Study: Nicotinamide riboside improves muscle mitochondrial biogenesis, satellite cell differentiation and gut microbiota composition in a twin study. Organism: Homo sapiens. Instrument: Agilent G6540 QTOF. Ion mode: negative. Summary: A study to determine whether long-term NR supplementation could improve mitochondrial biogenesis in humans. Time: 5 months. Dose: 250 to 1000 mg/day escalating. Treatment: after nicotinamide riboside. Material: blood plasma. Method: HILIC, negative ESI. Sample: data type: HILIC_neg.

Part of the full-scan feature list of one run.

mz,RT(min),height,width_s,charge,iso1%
829.009,12.08,1.1e3,26,-,-
767.005,12.08,9.6e2,13,-,-
932.990,12.08,8.6e2,4,-,-
394.987,12.09,1.3e3,4,-,-
484.999,12.09,1.2e3,6,-,-
622.999,12.09,1.2e3,46,-,-
847.003,12.09,1.2e3,34,-,-
679.003,12.09,1.1e3,27,-,-
588.994,12.09,1.1e3,4,-,-
570.990,12.09,1.0e3,4,-,-
913.006,12.09,1.0e3,65,-,-
845.004,12.09,9.5e2,53,-,-
310.995,12.09,9.4e2,10,-,-
671.001,12.10,1.2e3,6,-,-
631.007,12.10,1.2e3,6,-,-
288.994,12.10,1.1e3,8,-,-
284.996,12.10,1.1e3,15,-,-
240.993,12.10,9.0e2,6,-,-
388.998,12.11,1.3e3,7,-,-
492.993,12.11,1.2e3,10,-,-
334.992,12.11,1.1e3,4,-,-
674.996,12.12,1.2e3,9,-,-
729.004,12.12,1.2e3,70,-,-
238.995,12.12,1.2e3,17,-,-
688.998,12.12,1.1e3,20,-,-
328.995,12.12,9.4e2,6,-,-
713.010,12.13,1.3e3,12,-,-
951.016,12.13,9.7e2,4,-,-
858.999,12.13,8.7e2,20,-,-
660.997,12.14,1.3e3,22,-,-
366.995,12.14,1.2e3,13,-,-
402.995,12.14,1.2e3,15,-,-
811.004,12.14,1.1e3,50,-,-
119.036,12.14,1.0e3,12,-,-
817.003,12.14,9.1e2,7,-,-
484.992,12.15,1.3e3,12,-,-
542.996,12.15,1.2e3,46,-,-
362.995,12.15,1.1e3,5,-,-
941.009,12.15,1.1e3,39,-,-
623.000,12.15,1.1e3,9,-,-
352.997,12.15,1.0e3,5,-,-
281.003,12.15,9.8e2,4,-,-
619.002,12.16,1.1e3,10,-,-
799.010,12.16,8.8e2,9,-,-
582.997,12.17,1.2e3,11,-,-
274.992,12.17,1.2e3,13,-,-
366.990,12.17,1.0e3,5,-,-
1025.007,12.17,8.9e2,7,-,-
939.005,12.17,8.5e2,21,-,-
537.003,12.18,1.3e3,11,-,-
695.004,12.18,1.3e3,40,-,-
442.994,12.18,1.2e3,17,-,-
330.998,12.18,1.1e3,12,-,-
903.003,12.18,1.0e3,9,-,-
709.008,12.18,9.5e2,5,-,-
760.999,12.19,1.0e3,3,-,-
879.007,12.19,9.2e2,23,-,-
410.996,12.20,1.0e3,6,-,-
242.991,12.20,8.5e2,5,-,-
272.996,12.20,8.5e2,7,-,-
376.994,12.21,1.1e3,6,-,-
717.003,12.21,9.9e2,7,-,-
302.990,12.21,9.3e2,9,-,-
495.001,12.21,8.9e2,7,-,-
711.007,12.22,1.2e3,15,-,-
667.000,12.22,1.2e3,10,-,-
662.997,12.22,1.2e3,19,-,-
816.998,12.22,1.1e3,10,-,-
328.988,12.22,9.3e2,15,-,-
927.007,12.22,8.8e2,43,-,-
426.995,12.23,1.3e3,13,-,-
320.997,12.23,1.2e3,9,-,-
362.990,12.23,9.4e2,6,-,-
483.000,12.24,1.3e3,3,-,-
417.002,12.24,1.3e3,9,-,-
549.005,12.24,1.2e3,6,-,-
675.003,12.24,1.1e3,13,-,-
771.009,12.24,9.4e2,10,-,-
891.011,12.24,8.9e2,15,-,-
763.012,12.24,8.6e2,6,-,-
618.997,12.25,1.2e3,5,-,-
290.997,12.25,1.1e3,11,-,-
352.992,12.25,1.1e3,8,-,-
833.005,12.25,1.1e3,55,-,-
761.008,12.25,1.0e3,4,-,-
733.005,12.25,9.0e2,7,-,-
1037.015,12.25,8.8e2,29,-,-
642.999,12.26,1.1e3,17,-,-
298.998,12.26,9.9e2,7,-,-
479.000,12.26,9.8e2,5,-,-
961.008,12.26,9.7e2,33,-,-
192.990,12.26,8.8e2,22,-,-
905.008,12.26,8.4e2,24,-,-
510.996,12.27,1.2e3,12,-,-
555.005,12.27,1.2e3,8,-,-
367.000,12.27,1.1e3,7,-,-
736.993,12.27,1.1e3,5,-,-
446.995,12.28,1.2e3,4,-,-
370.996,12.28,1.2e3,27,-,-
729.009,12.28,1.1e3,9,-,-
801.005,12.28,1.0e3,89,-,-
607.003,12.29,1.2e3,9,-,-
708.999,12.29,1.2e3,14,-,-
559.002,12.29,1.1e3,11,-,-
707.001,12.29,1.1e3,47,-,-
587.006,12.29,1.1e3,10,-,-
841.008,12.29,1.1e3,29,-,-
653.005,12.29,8.6e2,2,-,-
544.997,12.30,1.3e3,46,-,-
590.999,12.30,1.2e3,10,-,-
583.000,12.30,1.0e3,9,-,-
973.010,12.30,9.6e2,9,-,-
388.992,12.31,1.3e3,12,-,-
398.996,12.31,1.3e3,15,-,-
384.997,12.31,1.2e3,4,-,-
689.003,12.31,1.0e3,9,1,47
304.993,12.31,9.5e2,4,-,-
272.995,12.31,9.4e2,6,-,-
240.993,12.31,8.5e2,6,-,-
316.995,12.32,1.1e3,4,-,-
480.992,12.33,1.3e3,4,-,-
410.996,12.33,1.1e3,2,-,-
242.992,12.33,9.9e2,5,-,-
755.009,12.33,9.6e2,8,-,-
250.994,12.34,1.3e3,17,-,-
426.988,12.34,1.2e3,7,-,-
606.992,12.35,1.2e3,8,-,-
646.993,12.35,1.1e3,6,-,-
399.002,12.35,1.1e3,5,-,-
348.998,12.35,1.0e3,4,-,-
274.991,12.36,1.3e3,12,-,-
584.993,12.36,1.3e3,5,-,-
402.993,12.36,1.3e3,10,-,-
410.990,12.36,1.3e3,2,-,-
697.001,12.36,1.2e3,28,-,-
302.989,12.36,1.1e3,4,-,-
819.006,12.36,1.0e3,21,-,-
887.008,12.36,8.7e2,26,-,-
320.991,12.36,8.4e2,6,-,-
655.000,12.37,1.3e3,89,-,-
694.994,12.37,1.0e3,4,-,-
767.001,12.37,1.0e3,10,-,-
828.997,12.38,9.1e2,10,-,-
290.997,12.39,1.0e3,6,-,-
833.002,12.39,9.4e2,5,-,-
236.980,12.39,9.0e2,5,-,-
1045.008,12.39,8.7e2,14,-,-
483.002,12.40,1.2e3,6,-,-
442.991,12.40,1.0e3,12,-,-
1069.013,12.40,8.3e2,6,-,-
688.994,12.42,1.0e3,8,-,-
334.994,12.42,1.0e3,7,-,-
885.004,12.42,9.4e2,53,-,-
771.010,12.42,8.7e2,6,-,-
288.994,12.43,1.2e3,3,-,-
690.993,12.44,9.5e2,4,-,-
750.995,12.45,1.2e3,3,-,-
608.998,12.45,9.2e2,7,-,-
246.998,12.45,8.3e2,5,-,-
